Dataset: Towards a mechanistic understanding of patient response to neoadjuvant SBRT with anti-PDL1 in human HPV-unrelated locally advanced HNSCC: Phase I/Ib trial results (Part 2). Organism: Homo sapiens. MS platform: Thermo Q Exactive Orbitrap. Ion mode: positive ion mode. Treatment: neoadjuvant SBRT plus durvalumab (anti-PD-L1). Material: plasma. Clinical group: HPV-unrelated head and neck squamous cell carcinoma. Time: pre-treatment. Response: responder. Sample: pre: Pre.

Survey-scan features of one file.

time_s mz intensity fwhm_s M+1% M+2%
285 83.037 2.3e4 6 - -
285 115.039 2.2e4 15 - -
285 536.164 2.0e4 5 - -
285 132.035 2.0e4 3 - -
285 290.977 1.9e4 6 - -
285 138.980 1.9e4 6 - -
285 163.940 1.7e4 3 - -
287 155.070 2.4e4 15 - -
287 91.054 1.7e4 2 - -
288 227.200 1.6e4 2 - -
288 297.860 2.0e4 2 - -
289 129.054 2.8e4 4 - -
289 187.984 2.3e4 7 - -
289 152.036 2.1e4 10 - -
289 159.945 2.0e4 5 - -
289 252.174 1.9e4 5 - -
289 159.084 1.9e4 7 - -
289 370.354 1.7e4 4 - -
289 294.862 2.4e4 7 - -
289 173.081 2.4e4 9 - -
289 177.956 2.3e4 25 - -
289 270.900 2.3e4 4 - -
289 195.138 2.2e4 5 - -
289 102.970 2.1e4 2 - -
289 117.934 2.0e4 5 - -
289 83.037 1.7e4 3 - -
290 105.520 2.1e4 9 - -
290 101.011 2.1e4 5 - -
290 237.954 2.4e4 5 - -
290 298.894 2.1e4 7 - -
290 106.050 1.8e4 6 - -
291 207.985 2.1e4 5 - -
291 182.948 2.3e4 8 - -
292 304.891 2.0e4 3 - -
293 83.038 1.8e4 2 - -
293 183.033 2.1e4 4 - -
294 139.039 2.1e4 6 - -
294 118.028 2.0e4 5 - -
294 297.861 1.9e4 5 - -
294 107.950 1.8e4 4 - -
294 306.891 2.2e4 10 - -
295 112.520 5.5e4 14 - -
295 138.480 2.5e4 2 - -
295 199.998 2.3e4 10 - -
295 294.862 2.1e4 2 - -
295 157.097 2.0e4 5 - -
295 99.092 1.7e4 5 - -
295 83.049 2.0e4 5 - -
295 101.011 2.0e4 6 - -
296 83.536 3.0e4 27 - -
296 126.055 2.4e4 29 - -
296 203.994 2.5e4 7 - -
296 159.945 1.8e4 2 - -
297 165.091 1.9e4 8 - -
297 138.480 2.0e4 2 - -
297 289.980 2.3e4 2 - -
298 149.966 2.3e4 3 - -
298 125.038 1.7e4 3 - -
